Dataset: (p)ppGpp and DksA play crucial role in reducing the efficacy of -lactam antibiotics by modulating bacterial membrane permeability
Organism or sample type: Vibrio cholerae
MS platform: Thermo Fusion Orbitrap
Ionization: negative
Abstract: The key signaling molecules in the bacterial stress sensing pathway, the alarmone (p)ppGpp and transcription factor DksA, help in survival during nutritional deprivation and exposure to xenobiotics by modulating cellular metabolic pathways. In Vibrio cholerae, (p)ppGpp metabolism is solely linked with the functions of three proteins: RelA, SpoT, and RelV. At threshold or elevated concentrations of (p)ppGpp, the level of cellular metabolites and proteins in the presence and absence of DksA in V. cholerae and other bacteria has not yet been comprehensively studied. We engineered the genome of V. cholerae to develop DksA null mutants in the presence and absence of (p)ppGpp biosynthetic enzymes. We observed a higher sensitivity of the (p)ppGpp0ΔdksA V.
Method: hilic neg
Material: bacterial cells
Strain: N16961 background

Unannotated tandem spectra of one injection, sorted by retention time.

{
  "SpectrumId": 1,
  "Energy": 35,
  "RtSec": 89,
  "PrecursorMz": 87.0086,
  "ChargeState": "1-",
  "msms": [[53.969,100.00],[76.108,92.08],[54.026,90.60]]
}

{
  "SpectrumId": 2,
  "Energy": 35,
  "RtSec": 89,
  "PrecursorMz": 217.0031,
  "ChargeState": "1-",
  "msms": [[59.014,100.00],[174.992,23.23],[173.555,12.02],[157.123,11.77],[180.314,6.59],[58.211,5.82],[83.773,5.56]]
}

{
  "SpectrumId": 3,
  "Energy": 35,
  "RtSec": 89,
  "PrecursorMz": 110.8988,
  "msms": [[85.804,100.00],[101.689,96.15],[88.210,88.92],[82.287,83.08]]
}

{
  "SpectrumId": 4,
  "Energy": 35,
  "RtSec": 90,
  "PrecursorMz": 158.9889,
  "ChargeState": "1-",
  "msms": [[59.014,100.00],[116.928,9.88],[61.018,6.67],[114.949,2.59],[99.925,2.48],[60.017,2.03]]
}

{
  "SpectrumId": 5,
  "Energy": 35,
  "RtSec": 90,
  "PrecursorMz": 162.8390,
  "msms": [[162.838,100.00],[50.909,24.44],[85.876,23.49],[97.126,22.62],[58.004,20.98],[58.038,20.67]]
}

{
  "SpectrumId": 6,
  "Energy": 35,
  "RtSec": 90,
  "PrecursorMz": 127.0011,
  "msms": [[59.014,100.00],[53.375,7.10],[90.252,7.06],[84.772,6.29],[83.112,6.23],[65.876,5.93]]
}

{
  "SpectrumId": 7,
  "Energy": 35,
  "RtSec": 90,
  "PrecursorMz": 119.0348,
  "msms": [[59.014,100.00]]
}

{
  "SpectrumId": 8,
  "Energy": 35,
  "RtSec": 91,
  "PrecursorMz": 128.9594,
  "msms": [[94.030,100.00],[81.982,99.89],[127.148,90.06]]
}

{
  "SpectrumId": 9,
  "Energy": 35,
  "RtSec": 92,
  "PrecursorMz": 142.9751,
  "msms": [[59.014,100.00]]
}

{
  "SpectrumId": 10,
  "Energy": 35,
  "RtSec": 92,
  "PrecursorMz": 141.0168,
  "msms": [[59.014,100.00]]
}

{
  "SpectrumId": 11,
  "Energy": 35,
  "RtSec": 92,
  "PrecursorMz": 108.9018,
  "msms": [[108.901,100.00],[104.723,82.47],[60.687,69.97],[57.341,63.67],[70.092,62.99],[59.641,62.30],[58.039,56.30]]
}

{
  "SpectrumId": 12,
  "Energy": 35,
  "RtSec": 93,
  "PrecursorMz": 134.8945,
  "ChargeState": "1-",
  "msms": [[134.894,100.00],[99.925,44.41],[97.931,1.00],[59.013,0.91]]
}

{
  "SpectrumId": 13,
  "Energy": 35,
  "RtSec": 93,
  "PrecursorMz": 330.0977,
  "msms": [[108.902,100.00],[130.087,6.71],[167.935,3.35],[133.914,3.22],[264.804,3.16],[303.051,3.15],[70.082,2.69],[60.956,2.58],[102.990,2.50],[291.929,2.46]]
}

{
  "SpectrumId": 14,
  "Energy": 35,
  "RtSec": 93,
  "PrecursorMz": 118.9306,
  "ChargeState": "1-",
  "msms": [[59.014,100.00]]
}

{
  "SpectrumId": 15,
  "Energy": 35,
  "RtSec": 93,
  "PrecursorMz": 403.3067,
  "msms": [[59.013,100.00],[351.023,79.39],[237.064,70.02],[147.808,64.16],[97.956,60.06],[95.924,58.54]]
}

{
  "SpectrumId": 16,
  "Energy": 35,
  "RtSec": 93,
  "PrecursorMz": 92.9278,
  "msms": [[92.928,100.00],[59.013,70.07],[76.468,61.23],[55.681,60.50],[89.466,60.01],[66.244,54.88],[62.116,54.44],[62.771,52.73],[54.771,49.83]]
}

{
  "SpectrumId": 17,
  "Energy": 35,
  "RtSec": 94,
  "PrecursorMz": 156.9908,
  "msms": [[59.014,100.00]]
}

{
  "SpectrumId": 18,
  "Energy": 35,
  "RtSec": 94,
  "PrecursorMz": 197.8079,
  "msms": [[162.839,100.00],[160.842,38.87],[197.808,34.74],[59.013,4.65]]
}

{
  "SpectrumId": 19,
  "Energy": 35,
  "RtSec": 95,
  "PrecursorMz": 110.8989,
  "msms": [[110.899,100.00],[80.934,37.96],[56.893,30.42]]
}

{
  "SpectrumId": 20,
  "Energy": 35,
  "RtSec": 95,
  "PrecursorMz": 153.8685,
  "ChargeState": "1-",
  "msms": [[153.868,100.00],[82.183,18.46],[86.827,17.04],[86.800,16.53],[58.221,16.35],[143.520,16.16],[69.573,15.47],[102.822,14.56]]
}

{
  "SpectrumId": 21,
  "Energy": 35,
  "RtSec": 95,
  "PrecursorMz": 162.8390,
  "msms": [[162.838,100.00],[149.986,8.25],[150.000,7.24],[149.979,6.18],[150.008,6.09],[150.015,5.34],[58.040,4.52]]
}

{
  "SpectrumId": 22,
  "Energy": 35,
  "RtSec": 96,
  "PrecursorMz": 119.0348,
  "msms": [[59.014,100.00]]
}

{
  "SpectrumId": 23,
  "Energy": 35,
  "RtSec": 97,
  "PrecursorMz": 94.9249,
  "msms": [[94.925,100.00],[79.957,48.44],[61.998,40.99],[66.945,34.01]]
}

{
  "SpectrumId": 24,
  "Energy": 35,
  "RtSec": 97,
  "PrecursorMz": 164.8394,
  "msms": [[164.836,100.00],[121.029,24.33],[149.969,21.44],[74.073,19.12],[60.082,19.02],[76.893,18.33]]
}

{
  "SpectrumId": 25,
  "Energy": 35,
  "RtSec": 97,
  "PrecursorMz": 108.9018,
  "msms": [[108.902,100.00],[54.984,18.12],[92.098,15.71]]
}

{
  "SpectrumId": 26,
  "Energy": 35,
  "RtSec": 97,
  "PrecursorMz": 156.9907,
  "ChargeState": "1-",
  "msms": [[59.014,100.00]]
}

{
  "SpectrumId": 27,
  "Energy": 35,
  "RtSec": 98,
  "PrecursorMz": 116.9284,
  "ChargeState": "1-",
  "msms": [[99.925,100.00],[116.928,71.63],[59.013,9.21],[94.941,2.85]]
}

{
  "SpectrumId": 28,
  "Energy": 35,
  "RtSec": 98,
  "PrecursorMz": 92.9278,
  "msms": [[92.928,100.00],[56.844,40.80],[59.013,35.64],[65.014,35.33],[56.215,33.15],[57.722,32.28]]
}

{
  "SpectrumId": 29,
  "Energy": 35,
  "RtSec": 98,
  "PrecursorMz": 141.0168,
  "msms": [[59.014,100.00]]
}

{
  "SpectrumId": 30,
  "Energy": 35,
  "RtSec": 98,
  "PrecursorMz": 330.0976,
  "msms": [[108.902,100.00],[130.087,9.11],[294.297,6.86],[286.178,6.80],[278.099,5.21],[75.924,4.98],[259.849,4.89],[149.111,4.69],[185.906,4.51],[87.000,4.44],[62.998,4.29]]
}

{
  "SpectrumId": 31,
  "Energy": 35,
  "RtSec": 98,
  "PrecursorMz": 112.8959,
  "msms": [[68.995,100.00],[63.002,55.86],[58.037,51.71],[65.908,50.59],[106.021,48.32]]
}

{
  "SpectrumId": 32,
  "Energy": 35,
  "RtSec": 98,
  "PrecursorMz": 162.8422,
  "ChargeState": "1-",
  "msms": [[94.955,100.00],[104.105,93.70],[121.946,93.49],[59.065,82.71],[108.022,78.71]]
}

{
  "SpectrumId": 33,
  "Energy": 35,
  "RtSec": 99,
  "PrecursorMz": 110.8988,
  "msms": [[110.899,100.00],[68.014,34.66],[53.706,23.42],[69.243,21.24],[66.142,20.10],[75.237,19.90],[57.369,19.09],[92.497,18.39],[86.539,17.48],[52.789,16.81]]
}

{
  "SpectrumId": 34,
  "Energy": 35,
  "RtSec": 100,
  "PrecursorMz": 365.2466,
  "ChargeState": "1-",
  "msms": [[300.749,100.00],[92.868,85.74],[230.978,83.50],[274.219,82.96]]
}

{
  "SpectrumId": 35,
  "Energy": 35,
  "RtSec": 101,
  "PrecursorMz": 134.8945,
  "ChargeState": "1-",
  "msms": [[134.894,100.00],[99.925,39.23],[107.050,1.12],[59.014,1.05]]
}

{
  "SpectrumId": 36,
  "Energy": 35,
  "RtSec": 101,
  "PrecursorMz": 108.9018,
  "msms": [[108.902,100.00],[54.325,22.62],[62.860,20.54],[66.955,20.43],[64.275,20.14],[78.677,19.54],[82.246,18.97]]
}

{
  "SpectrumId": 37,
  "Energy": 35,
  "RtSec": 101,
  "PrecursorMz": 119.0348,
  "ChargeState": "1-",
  "msms": [[59.014,100.00]]
}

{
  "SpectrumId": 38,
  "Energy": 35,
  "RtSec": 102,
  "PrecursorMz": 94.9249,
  "msms": [[94.925,100.00],[56.692,56.05],[80.453,50.29],[56.693,46.19],[75.285,45.56],[68.878,43.29],[57.053,43.02],[52.372,42.99]]
}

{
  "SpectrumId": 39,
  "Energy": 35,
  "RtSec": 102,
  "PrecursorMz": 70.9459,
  "msms": [[67.900,100.00],[52.340,99.56],[65.125,97.27]]
}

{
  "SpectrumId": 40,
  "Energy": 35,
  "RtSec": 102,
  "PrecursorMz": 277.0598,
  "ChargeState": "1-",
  "msms": [[67.097,100.00],[111.553,99.90],[58.388,94.14],[222.375,93.75],[130.192,91.65],[91.820,87.65],[59.125,85.64]]
}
